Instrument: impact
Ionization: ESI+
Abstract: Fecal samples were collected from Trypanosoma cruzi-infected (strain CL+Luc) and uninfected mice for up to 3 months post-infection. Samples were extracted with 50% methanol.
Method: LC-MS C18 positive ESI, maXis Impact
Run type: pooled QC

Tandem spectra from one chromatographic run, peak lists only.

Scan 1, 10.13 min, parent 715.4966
117.096	1.000
175.137	0.692
712.142	0.675
712.474	0.548
133.091	0.490
99.086	0.468
157.127	0.437
505.335	0.426
447.295	0.420
563.380	0.415

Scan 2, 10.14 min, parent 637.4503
447.296	1.000
389.252	0.784
505.337	0.651
563.376	0.595
621.420	0.584
593.389	0.575
117.096	0.528
419.265	0.527
477.307	0.522
424.275	0.467

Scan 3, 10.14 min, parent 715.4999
117.097	1.000
712.143	0.916
175.138	0.777
711.802	0.753
505.336	0.643
712.477	0.605
447.296	0.546
679.462	0.507
157.128	0.490
563.378	0.462

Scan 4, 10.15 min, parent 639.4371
639.437	1.000
447.296	0.110
505.338	0.088
389.254	0.088
621.421	0.075
563.378	0.072
117.096	0.067
453.298	0.064
419.265	0.061
395.254	0.061

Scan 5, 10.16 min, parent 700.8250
117.096	1.000
697.470	0.897
175.138	0.785
447.296	0.752
697.806	0.729
115.082	0.595
621.419	0.594
505.335	0.591
389.254	0.570
157.127	0.547

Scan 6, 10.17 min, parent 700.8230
117.097	1.000
447.296	0.838
175.138	0.781
697.466	0.735
505.337	0.686
697.801	0.685
157.128	0.645
389.252	0.595
563.373	0.561
99.086	0.544

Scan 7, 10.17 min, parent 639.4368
639.436	1.000
447.297	0.102
389.255	0.082
563.379	0.075
505.337	0.074
419.266	0.073
621.419	0.069
453.297	0.067
424.275	0.063
409.271	0.057

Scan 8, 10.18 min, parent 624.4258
624.427	1.000
447.295	0.076
621.421	0.057
505.340	0.055
389.253	0.050
117.096	0.047
563.379	0.044
607.406	0.043
433.281	0.041
549.363	0.041

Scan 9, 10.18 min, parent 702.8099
702.811	1.000
505.336	0.090
117.096	0.088
699.724	0.087
447.296	0.086
389.255	0.082
432.274	0.074
699.975	0.072
621.420	0.069
679.459	0.066

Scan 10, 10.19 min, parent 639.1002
639.100	1.000
447.294	0.077
563.376	0.058
505.335	0.052
389.254	0.045
621.418	0.045
117.096	0.041
453.293	0.038
535.345	0.037
419.263	0.036

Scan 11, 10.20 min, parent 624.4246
624.425	1.000
447.293	0.068
621.421	0.048
389.251	0.048
117.096	0.044
563.378	0.042
505.336	0.040
375.236	0.038
607.405	0.036
431.285	0.035

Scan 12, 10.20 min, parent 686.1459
117.096	1.000
447.293	0.924
175.137	0.771
682.447	0.703
389.252	0.697
233.178	0.656
563.377	0.626
683.124	0.624
621.421	0.605
157.126	0.589

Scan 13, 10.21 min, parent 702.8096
702.808	1.000
117.096	0.098
447.295	0.096
699.973	0.093
699.724	0.081
505.336	0.079
679.460	0.079
621.419	0.077
432.272	0.074
563.376	0.073

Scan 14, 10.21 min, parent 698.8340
697.128	1.000
696.794	0.830
447.294	0.370
389.252	0.364
117.096	0.355
505.334	0.346
563.378	0.302
175.137	0.293
679.463	0.292
621.417	0.284

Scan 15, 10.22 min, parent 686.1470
447.295	1.000
117.097	0.929
505.337	0.862
175.137	0.842
621.417	0.757
679.459	0.747
563.377	0.745
389.254	0.698
683.123	0.621
99.086	0.618

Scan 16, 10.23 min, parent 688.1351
688.132	1.000
447.296	0.093
468.300	0.082
505.335	0.080
621.420	0.078
117.096	0.076
679.460	0.073
497.323	0.062
563.377	0.062
175.137	0.059

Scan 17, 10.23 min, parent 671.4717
117.096	1.000
668.449	0.859
505.337	0.804
447.293	0.801
563.377	0.719
389.254	0.710
175.137	0.708
621.419	0.687
405.249	0.657
157.128	0.631

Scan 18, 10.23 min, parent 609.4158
609.414	1.000
447.295	0.073
505.334	0.073
389.254	0.068
563.378	0.061
117.096	0.039
467.311	0.036
409.267	0.036
438.291	0.031
380.249	0.028

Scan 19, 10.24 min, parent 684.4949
682.454	1.000
682.122	0.738
682.788	0.637
447.296	0.586
117.096	0.533
175.138	0.514
679.461	0.481
563.377	0.413
505.336	0.409
389.254	0.381

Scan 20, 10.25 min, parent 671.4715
117.096	1.000
447.295	0.756
621.418	0.714
389.253	0.673
505.337	0.652
563.378	0.626
175.138	0.617
446.288	0.564
668.452	0.562
405.247	0.497

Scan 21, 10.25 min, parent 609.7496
609.749	1.000
447.296	0.095
505.335	0.082
389.253	0.071
563.378	0.069
438.291	0.048
117.096	0.044
409.270	0.041
467.313	0.038
380.248	0.036

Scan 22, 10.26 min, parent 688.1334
688.134	1.000
505.337	0.105
447.296	0.105
563.379	0.085
621.418	0.080
389.254	0.079
681.444	0.075
468.303	0.073
410.260	0.072
679.462	0.072

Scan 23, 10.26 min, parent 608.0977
447.294	1.000
505.336	0.776
389.255	0.729
563.380	0.718
409.270	0.446
438.290	0.398
380.250	0.340
467.311	0.326
117.096	0.288
313.201	0.257

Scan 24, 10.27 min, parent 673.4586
673.459	1.000
447.296	0.093
389.255	0.083
505.336	0.078
446.290	0.075
563.376	0.071
117.096	0.061
438.292	0.061
621.421	0.060
417.269	0.059

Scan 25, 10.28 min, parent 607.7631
447.294	1.000
389.253	0.859
563.377	0.830
505.336	0.802
409.268	0.444
438.290	0.438
467.312	0.423
117.096	0.422
380.250	0.403
313.201	0.399

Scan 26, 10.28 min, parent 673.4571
673.457	1.000
447.294	0.105
505.335	0.075
389.253	0.075
621.418	0.074
563.376	0.073
417.267	0.073
504.331	0.067
117.096	0.064
446.288	0.062

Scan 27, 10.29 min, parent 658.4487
658.447	1.000
447.294	0.085
505.336	0.071
117.095	0.053
621.419	0.049
389.252	0.049
477.303	0.048
175.137	0.048
395.253	0.048
409.268	0.048

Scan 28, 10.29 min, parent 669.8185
447.295	1.000
117.096	0.739
389.254	0.736
563.377	0.708
505.335	0.701
175.138	0.635
621.419	0.621
405.247	0.550
417.266	0.539
446.289	0.533

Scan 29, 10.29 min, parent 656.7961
117.096	1.000
447.294	0.917
389.253	0.803
505.335	0.803
563.375	0.742
419.265	0.709
621.419	0.700
651.431	0.677
395.255	0.638
593.389	0.576

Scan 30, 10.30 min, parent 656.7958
447.295	1.000
621.419	0.845
117.096	0.830
389.253	0.809
563.378	0.797
419.264	0.790
505.338	0.775
175.137	0.750
593.387	0.641
477.306	0.615

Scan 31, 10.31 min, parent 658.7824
658.782	1.000
447.294	0.107
505.336	0.099
117.096	0.096
621.417	0.086
389.254	0.082
563.377	0.082
419.263	0.076
409.268	0.073
651.427	0.069

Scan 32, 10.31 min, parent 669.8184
447.295	1.000
667.782	0.844
667.445	0.798
389.252	0.707
563.377	0.689
117.096	0.678
505.337	0.674
668.115	0.667
621.418	0.651
175.138	0.576

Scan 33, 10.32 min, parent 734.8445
731.826	1.000
117.096	0.991
731.487	0.845
175.138	0.761
732.491	0.592
731.149	0.578
133.092	0.487
447.295	0.470
505.336	0.470
157.128	0.463

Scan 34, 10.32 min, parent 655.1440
652.193	1.000
652.441	0.891
651.943	0.771
447.294	0.657
505.338	0.638
117.096	0.609
389.253	0.575
651.428	0.572
453.294	0.558
424.276	0.524

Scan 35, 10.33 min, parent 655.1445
652.194	1.000
652.442	0.955
447.297	0.808
505.337	0.618
117.096	0.554
651.944	0.540
389.253	0.537
621.421	0.525
419.265	0.521
563.378	0.505

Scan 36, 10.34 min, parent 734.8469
117.097	1.000
175.137	0.842
731.152	0.616
731.826	0.594
731.493	0.563
157.127	0.557
133.091	0.524
233.179	0.505
447.296	0.505
621.418	0.488

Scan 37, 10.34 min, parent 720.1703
717.150	1.000
117.097	0.930
716.815	0.692
717.481	0.566
99.086	0.524
175.138	0.515
716.482	0.469
233.179	0.455
157.126	0.449
447.295	0.440

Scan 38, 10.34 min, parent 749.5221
117.097	1.000
447.293	0.800
175.138	0.695
505.331	0.688
746.165	0.647
679.459	0.616
745.829	0.597
621.417	0.594
563.371	0.584
389.251	0.583

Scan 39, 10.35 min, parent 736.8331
736.833	1.000
447.296	0.098
117.096	0.083
389.254	0.080
679.464	0.071
505.339	0.070
621.421	0.066
175.138	0.064
563.380	0.057
454.287	0.056

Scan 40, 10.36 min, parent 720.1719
117.097	1.000
717.151	0.715
447.296	0.688
175.138	0.667
716.812	0.640
115.081	0.543
157.128	0.518
716.483	0.514
133.090	0.486
679.461	0.482

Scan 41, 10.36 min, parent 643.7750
643.774	1.000
641.439	0.114
641.186	0.102
640.932	0.099
447.296	0.074
505.339	0.069
433.281	0.057
389.254	0.057
641.689	0.057
117.097	0.056

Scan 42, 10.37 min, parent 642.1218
447.294	1.000
389.253	0.933
505.337	0.739
433.281	0.700
621.421	0.679
563.379	0.643
607.405	0.634
117.096	0.533
460.307	0.518
640.409	0.512

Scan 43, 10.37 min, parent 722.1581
722.158	1.000
447.296	0.076
117.096	0.069
505.338	0.060
621.418	0.059
679.461	0.059
490.316	0.058
175.139	0.057
461.291	0.055
438.290	0.053

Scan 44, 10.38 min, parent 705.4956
702.476	1.000
702.139	0.991
117.096	0.718
175.137	0.655
702.810	0.632
447.294	0.553
157.127	0.476
389.255	0.410
99.086	0.409
679.462	0.373

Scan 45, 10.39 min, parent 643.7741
643.775	1.000
641.189	0.088
447.295	0.070
641.438	0.069
640.933	0.059
505.338	0.058
433.279	0.057
621.422	0.056
389.254	0.053
563.379	0.052

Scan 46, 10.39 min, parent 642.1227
447.296	1.000
433.280	0.901
389.255	0.894
505.338	0.858
563.379	0.841
621.420	0.841
491.321	0.759
117.097	0.703
431.285	0.671
607.406	0.669

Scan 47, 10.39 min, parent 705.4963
117.097	1.000
175.137	0.771
563.377	0.711
702.478	0.700
702.140	0.668
505.337	0.662
679.463	0.628
447.296	0.626
233.180	0.559
157.128	0.549

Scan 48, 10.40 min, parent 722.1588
722.158	1.000
447.296	0.078
679.463	0.078
117.097	0.076
505.337	0.067
490.316	0.066
621.421	0.066
432.273	0.063
519.337	0.060
548.359	0.059

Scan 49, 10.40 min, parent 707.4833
707.482	1.000
468.304	0.089
505.338	0.087
117.097	0.077
447.296	0.077
621.421	0.064
563.378	0.062
438.291	0.062
679.462	0.061
439.284	0.061

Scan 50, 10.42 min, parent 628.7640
628.764	1.000
505.337	0.087
447.295	0.087
621.421	0.082
563.380	0.073
389.255	0.069
409.271	0.059
117.097	0.059
467.312	0.046
438.289	0.043

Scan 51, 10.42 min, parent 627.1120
447.295	1.000
505.338	0.903
389.255	0.889
621.420	0.839
563.378	0.672
409.272	0.632
438.291	0.629
175.137	0.523
380.248	0.461
117.096	0.456

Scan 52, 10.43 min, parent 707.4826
707.482	1.000
117.097	0.087
447.297	0.082
468.303	0.066
621.422	0.066
505.336	0.066
389.254	0.061
409.272	0.061
679.462	0.061
563.377	0.060

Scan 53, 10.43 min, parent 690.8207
688.718	1.000
688.467	0.859
688.969	0.758
117.096	0.493
689.221	0.467
447.297	0.425
687.800	0.386
679.463	0.376
175.138	0.365
621.423	0.344

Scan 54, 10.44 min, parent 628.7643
628.763	1.000
447.295	0.107
505.336	0.098
621.422	0.077
563.380	0.069
389.255	0.068
438.291	0.066
409.271	0.050
467.313	0.040
117.097	0.040

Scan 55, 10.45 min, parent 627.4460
621.420	1.000
505.336	0.980
447.295	0.966
563.379	0.896
389.254	0.875
117.096	0.564
438.290	0.562
409.270	0.523
496.333	0.506
467.313	0.475

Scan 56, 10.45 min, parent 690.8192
688.716	1.000
688.966	0.777
688.467	0.676
447.294	0.649
117.096	0.578
689.219	0.542
505.335	0.521
389.252	0.486
175.138	0.475
563.379	0.447

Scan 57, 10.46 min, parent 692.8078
692.806	1.000
447.294	0.093
389.255	0.079
621.421	0.076
505.335	0.074
117.096	0.073
679.461	0.071
563.379	0.068
417.268	0.065
446.288	0.065

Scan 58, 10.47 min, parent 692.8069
692.806	1.000
447.296	0.102
563.380	0.085
621.419	0.082
417.267	0.080
117.097	0.079
505.336	0.077
389.253	0.075
679.464	0.074
446.290	0.072

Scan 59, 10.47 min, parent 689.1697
447.293	1.000
117.097	0.920
505.337	0.900
389.256	0.800
175.138	0.798
563.380	0.763
679.464	0.730
621.419	0.681
446.287	0.663
475.309	0.642

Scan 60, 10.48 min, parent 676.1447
117.096	1.000
447.295	0.840
505.338	0.827
673.127	0.786
175.137	0.682
563.382	0.620
651.431	0.607
673.459	0.563
389.256	0.559
419.262	0.525
